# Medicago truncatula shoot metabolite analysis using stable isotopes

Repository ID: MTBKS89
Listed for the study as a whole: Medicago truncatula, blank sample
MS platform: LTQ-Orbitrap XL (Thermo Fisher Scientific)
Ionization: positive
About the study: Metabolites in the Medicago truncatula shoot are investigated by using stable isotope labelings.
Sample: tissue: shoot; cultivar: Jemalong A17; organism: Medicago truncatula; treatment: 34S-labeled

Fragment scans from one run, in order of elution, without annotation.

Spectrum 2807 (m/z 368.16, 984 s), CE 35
248.99|100, 332.96|44, 351.13|10, 230.97|9, 349.29|9, 350.36|7, 315.15|5, 250.06|5, 311.49|3, 266.83|3, 127.10|3, 334.17|3, 327.26|2, 323.36|2, 305.14|2, 193.16|2, 105.03|2, 345.11|2

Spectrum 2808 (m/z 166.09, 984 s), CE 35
120.01|100, 149.07|5, 124.05|2, 148.22|2, 125.08|1

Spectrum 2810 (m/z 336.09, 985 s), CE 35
318.90|100, 326.62|3, 301.04|3, 317.31|2, 300.26|2, 290.10|2

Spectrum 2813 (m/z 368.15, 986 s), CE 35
249.03|100, 333.01|51, 248.40|19, 231.01|12, 350.37|10, 349.16|9, 351.14|8, 250.02|8, 315.12|7, 126.98|4, 266.92|3, 105.02|3, 358.35|3, 297.20|3, 359.35|2, 337.23|2, 327.35|2, 323.28|2

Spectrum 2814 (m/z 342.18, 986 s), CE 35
324.77|100, 162.96|80, 117.08|21, 323.75|11, 278.10|4, 180.13|2, 332.67|2, 333.42|1, 306.30|1, 296.11|1, 260.70|1

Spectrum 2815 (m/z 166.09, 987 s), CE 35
120.04|100, 149.08|6, 124.08|2, 148.08|2

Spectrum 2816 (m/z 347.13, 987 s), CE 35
301.15|100, 285.31|28, 185.10|20, 203.06|13, 329.25|9, 167.14|3, 328.62|1, 337.70|1

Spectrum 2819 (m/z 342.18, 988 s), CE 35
324.86|100, 163.00|93, 324.14|31, 117.08|21, 323.06|7, 278.25|1

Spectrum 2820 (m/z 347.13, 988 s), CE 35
301.15|100, 285.22|25, 185.14|19, 203.17|12, 329.18|7, 167.12|3

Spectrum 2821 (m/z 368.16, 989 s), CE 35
248.96|100, 333.03|37, 231.10|10, 315.12|6, 350.22|5, 350.91|5, 127.05|3, 105.09|3, 266.91|3, 349.49|3, 327.27|3, 193.10|3, 345.18|2, 297.05|1, 169.16|1, 143.20|1

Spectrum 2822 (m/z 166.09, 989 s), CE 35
120.03|100, 149.07|5, 148.15|2, 124.05|2, 125.12|1, 145.23|1

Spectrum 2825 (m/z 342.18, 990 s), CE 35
324.77|100, 162.96|78, 117.05|19, 323.77|15, 180.17|1, 219.18|1

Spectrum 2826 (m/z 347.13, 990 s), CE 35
301.20|100, 285.23|23, 185.06|19, 203.10|12, 329.18|6, 167.06|3

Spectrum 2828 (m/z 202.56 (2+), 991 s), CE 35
182.10|100, 190.79|91, 202.63|1

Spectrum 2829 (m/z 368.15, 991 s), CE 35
249.01|100, 332.94|40, 350.26|16, 230.97|13, 248.39|10, 314.95|8, 327.25|7, 345.12|4, 266.47|4, 193.25|3, 351.21|3, 127.05|3, 359.53|3, 297.04|3, 105.03|3, 305.06|2, 322.27|2, 251.27|1

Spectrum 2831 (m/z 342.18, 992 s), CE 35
324.85|100, 162.99|80, 324.09|18, 117.04|18, 323.09|5, 219.11|2

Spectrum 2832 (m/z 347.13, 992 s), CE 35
301.22|100, 285.18|25, 185.10|20, 203.10|12, 329.19|6, 167.14|2

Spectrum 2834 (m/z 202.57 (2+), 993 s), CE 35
182.07|100, 190.89|82, 161.02|2, 184.09|1, 130.07|1

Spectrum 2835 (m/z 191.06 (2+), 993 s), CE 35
149.97|100, 173.10|47, 149.31|25, 167.93|21, 174.06|16, 163.15|15, 147.16|13, 145.10|10, 181.94|9, 135.23|8, 179.48|7, 108.99|7, 131.12|7, 169.83|6, 178.81|6, 133.20|6, 121.12|5, 146.31|4

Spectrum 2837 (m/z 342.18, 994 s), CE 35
324.80|100, 162.94|74, 117.05|17, 323.42|13, 324.10|7, 219.26|2, 180.17|2, 295.97|1, 297.24|1, 322.50|1, 333.18|1, 298.26|1, 321.03|1, 305.31|1, 253.24|1

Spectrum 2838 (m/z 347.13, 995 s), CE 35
301.21|100, 285.24|25, 185.17|20, 203.08|12, 329.21|11, 330.15|3, 167.17|3, 328.32|2, 337.98|1, 162.19|1

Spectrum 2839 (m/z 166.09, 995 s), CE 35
120.00|100, 148.98|5, 148.08|2, 124.07|2

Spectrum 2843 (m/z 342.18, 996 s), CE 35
324.75|100, 163.06|68, 323.30|19, 117.07|16, 322.70|5, 323.94|5, 297.18|4, 320.98|4, 296.11|3, 332.39|3, 219.09|3, 307.31|3, 180.17|3, 333.58|3, 295.25|3, 306.18|2, 326.16|2, 253.24|2

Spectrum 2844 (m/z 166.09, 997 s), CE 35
120.04|100, 148.99|5, 124.12|3, 145.27|2, 148.03|1, 125.06|1

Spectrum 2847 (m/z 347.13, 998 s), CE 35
301.20|100, 329.23|30, 285.24|24, 330.29|22, 185.13|19, 203.20|12, 206.07|7, 162.14|6, 328.58|4, 208.25|4, 338.42|4, 303.30|3, 311.29|3, 167.16|2, 337.58|2, 207.11|2, 332.34|2, 319.12|2

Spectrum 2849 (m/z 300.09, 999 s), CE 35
136.10|100, 137.08|10, 165.13|5, 253.15|3, 282.24|3, 281.20|3, 146.97|2, 283.22|2, 97.00|1, 254.19|1, 255.13|1

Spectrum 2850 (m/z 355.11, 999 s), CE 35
337.18|100, 221.12|4, 319.22|2

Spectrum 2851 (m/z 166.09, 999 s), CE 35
120.07|100, 149.08|5, 124.06|2, 147.98|1, 145.30|1

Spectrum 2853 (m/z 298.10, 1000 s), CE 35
136.03|100, 253.13|6, 163.02|6, 280.15|3, 145.10|2, 97.07|1, 279.14|1

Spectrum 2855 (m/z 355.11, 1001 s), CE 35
337.16|100, 338.24|13, 221.13|5, 319.19|2

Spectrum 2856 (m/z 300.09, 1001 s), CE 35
136.01|100, 165.02|5, 146.93|2, 97.00|1, 282.19|1

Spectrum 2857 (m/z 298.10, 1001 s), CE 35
135.98|100, 163.12|6, 253.21|3, 145.12|2, 280.13|2, 97.06|1, 279.49|1

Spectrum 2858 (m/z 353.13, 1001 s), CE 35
335.11|100, 336.11|16, 329.06|4, 311.25|3, 330.09|1, 177.06|1, 312.35|1

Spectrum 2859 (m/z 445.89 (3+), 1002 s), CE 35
575.58|100, 434.44|28, 518.39|12, 428.55|10, 616.59|7, 615.91|7, 566.99|6, 304.88|6, 187.05|6, 159.08|6, 509.76|4, 407.83|3, 399.15|3, 384.17|3, 396.88|3, 427.19|3, 519.03|3, 454.35|2

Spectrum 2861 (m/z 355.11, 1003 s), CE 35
337.20|100, 338.22|14, 336.18|10, 221.13|5, 319.34|2

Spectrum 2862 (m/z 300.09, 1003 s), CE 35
136.08|100, 165.07|5, 147.02|2, 282.21|1

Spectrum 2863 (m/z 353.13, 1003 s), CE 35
335.13|100, 336.17|15, 329.10|2, 311.23|2, 177.17|1

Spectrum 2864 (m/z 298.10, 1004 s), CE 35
136.05|100, 280.19|8, 163.06|6, 298.02|3, 253.15|3, 279.38|2, 145.04|2, 97.08|1

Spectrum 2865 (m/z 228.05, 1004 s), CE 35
210.06|100, 182.04|7, 187.00|3

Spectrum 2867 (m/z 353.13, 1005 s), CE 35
335.12|100, 336.14|16, 329.13|1, 311.38|1

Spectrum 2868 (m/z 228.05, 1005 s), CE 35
210.08|100, 182.05|7, 186.95|2

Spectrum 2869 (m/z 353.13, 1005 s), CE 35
337.18|100, 221.19|5, 319.26|2

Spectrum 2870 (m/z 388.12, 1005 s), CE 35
296.18|100, 370.03|81, 212.10|62, 119.97|30, 278.19|18, 352.24|4, 207.12|4, 226.17|4, 343.25|3, 140.09|3, 378.49|2, 341.40|2, 342.36|2, 344.32|2, 208.16|2, 122.09|1, 181.10|1, 365.64|1

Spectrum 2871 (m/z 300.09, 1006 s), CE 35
136.04|100, 165.14|6, 282.22|6, 291.10|4, 272.19|3, 146.97|2, 267.99|2, 254.12|2, 97.04|1, 258.43|1, 283.21|1, 281.27|1, 276.87|1, 132.05|1

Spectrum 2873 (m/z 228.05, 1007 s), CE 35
210.04|100, 211.06|10, 182.00|8, 186.96|5, 208.02|2, 183.14|1

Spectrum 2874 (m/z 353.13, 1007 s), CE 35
335.14|100, 336.15|16, 329.07|3, 311.26|2, 177.09|2, 309.22|2, 330.14|1

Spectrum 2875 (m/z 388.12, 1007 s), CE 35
296.13|100, 370.01|83, 212.05|60, 120.02|33, 278.16|20, 207.17|15, 343.29|5, 341.33|4, 208.15|4, 344.38|3, 371.20|3, 352.22|3, 379.15|3, 342.22|2, 163.22|2, 181.12|2, 194.11|2, 325.27|1

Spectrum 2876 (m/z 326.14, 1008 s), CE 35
290.96|100, 230.99|19, 273.13|16, 248.93|13, 105.08|3, 127.06|2, 266.18|2, 308.34|2

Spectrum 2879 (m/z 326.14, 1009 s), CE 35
290.92|100, 230.98|18, 273.11|15, 248.99|12, 292.06|5, 104.96|3, 127.05|3, 266.08|2, 309.11|1, 274.11|1

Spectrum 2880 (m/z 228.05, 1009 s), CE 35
210.03|100, 182.15|6, 187.00|3

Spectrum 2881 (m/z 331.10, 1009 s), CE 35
287.25|100, 245.21|6, 271.19|6, 227.23|5, 269.37|2, 313.16|1

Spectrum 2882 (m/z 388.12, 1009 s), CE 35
296.12|100, 370.19|70, 212.13|63, 207.11|54, 120.09|30, 278.22|25, 369.50|22, 343.24|15, 208.15|11, 347.18|9, 163.13|9, 181.20|8, 341.33|6, 352.08|6, 344.23|6, 371.23|5, 225.28|4, 194.09|3

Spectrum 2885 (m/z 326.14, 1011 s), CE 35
290.90|100, 231.01|19, 273.04|15, 249.08|11, 291.89|4, 105.01|3, 127.01|2, 248.46|2, 266.15|1

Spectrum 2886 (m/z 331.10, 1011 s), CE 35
287.22|100, 245.27|7, 271.10|5, 227.19|4, 269.23|2, 265.25|1

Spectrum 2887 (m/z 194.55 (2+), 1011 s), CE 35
182.88|100, 174.06|71, 138.06|17, 191.57|3, 194.58|1

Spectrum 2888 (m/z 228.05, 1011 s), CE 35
210.03|100, 182.06|7, 186.97|5

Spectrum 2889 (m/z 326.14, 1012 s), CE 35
291.97|100, 291.25|24, 274.11|18, 232.13|14, 250.01|10, 231.07|9, 248.99|6, 309.11|5, 273.31|3, 296.07|3, 104.94|3, 126.99|2, 128.08|2, 266.31|1, 283.26|1, 296.99|1, 310.12|1, 267.24|1

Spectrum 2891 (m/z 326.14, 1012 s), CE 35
290.89|100, 230.93|18, 273.00|15, 248.95|12, 291.96|5, 104.93|3, 266.07|2, 127.07|2, 308.73|1

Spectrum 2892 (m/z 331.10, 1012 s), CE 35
287.23|100, 271.18|6, 245.17|6, 227.13|4, 269.27|2

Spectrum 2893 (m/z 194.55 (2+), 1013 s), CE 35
182.95|100, 174.05|72, 138.04|10, 191.79|1

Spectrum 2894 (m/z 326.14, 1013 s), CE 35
291.97|100, 232.08|16, 274.09|13, 291.01|13, 249.99|9, 230.93|8, 248.96|6, 309.17|4, 273.40|3, 105.02|2, 267.16|2, 126.99|2, 296.31|1, 128.10|1, 283.41|1, 295.31|1, 297.16|1

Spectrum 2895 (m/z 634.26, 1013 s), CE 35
616.35|100, 625.47|59, 479.53|28, 617.42|27, 454.38|26, 325.89|25, 598.31|25, 590.10|24, 615.23|24, 485.30|22, 486.46|22, 255.41|20, 433.47|19, 590.76|19, 439.14|19, 547.01|18, 601.16|17, 266.62|17

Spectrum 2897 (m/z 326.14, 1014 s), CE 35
290.93|100, 231.04|19, 273.05|14, 248.95|13, 291.97|5, 104.97|3, 127.18|2, 266.10|1

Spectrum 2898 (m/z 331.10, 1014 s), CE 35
287.20|100, 245.18|6, 271.19|6, 227.18|4, 269.26|2

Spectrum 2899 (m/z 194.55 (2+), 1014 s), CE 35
182.86|100, 174.06|75, 138.09|11, 191.71|2, 152.91|1

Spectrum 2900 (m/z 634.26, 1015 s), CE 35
615.73|100, 584.37|27, 590.22|25, 589.25|19, 601.50|18, 457.99|17, 326.28|17, 502.28|15, 602.45|15, 624.79|15, 616.57|14, 544.65|14, 472.46|13, 625.54|12, 598.15|11, 487.89|10, 494.42|10, 431.19|10

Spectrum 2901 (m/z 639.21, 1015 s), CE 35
331.27|100, 551.11|62, 373.30|53, 595.09|26, 553.00|19, 621.35|14, 607.40|13, 606.43|11, 347.34|10, 509.20|10, 593.78|7, 579.30|6, 620.32|6, 622.75|5, 629.78|5, 287.24|5, 305.18|4, 390.05|3

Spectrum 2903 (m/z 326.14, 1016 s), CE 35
290.93|100, 231.01|20, 273.09|15, 248.95|14, 104.99|3, 291.99|3, 127.09|2, 266.17|1

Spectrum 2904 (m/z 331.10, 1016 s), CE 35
287.17|100, 271.16|6, 245.26|5, 227.14|3, 269.24|2

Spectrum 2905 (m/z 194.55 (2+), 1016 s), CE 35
182.87|100, 174.03|73, 138.17|15, 191.77|2, 194.59|1, 162.03|1

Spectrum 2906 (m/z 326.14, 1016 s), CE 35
291.87|100, 274.09|14, 232.14|13, 309.18|11, 250.07|8, 249.28|7, 231.13|7, 105.08|3, 318.12|2, 284.05|2, 310.20|2, 273.25|2, 304.45|2, 127.04|2, 127.93|2, 267.27|1, 296.00|1, 297.09|1

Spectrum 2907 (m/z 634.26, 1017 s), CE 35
616.45|100, 624.90|30, 613.06|29, 590.38|27, 587.84|20, 598.19|17, 570.74|16, 531.64|14, 424.66|13, 454.04|13, 580.84|13, 516.36|12, 542.07|12, 545.47|11, 582.27|10, 572.02|10, 238.04|10, 536.44|10

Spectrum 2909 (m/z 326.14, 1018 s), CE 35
290.94|100, 231.01|18, 273.09|16, 248.94|14, 292.07|4, 105.02|3, 127.05|2, 266.15|2, 308.47|1

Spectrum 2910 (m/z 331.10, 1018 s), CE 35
287.17|100, 271.13|6, 245.16|6, 227.22|4, 269.15|2, 313.25|1
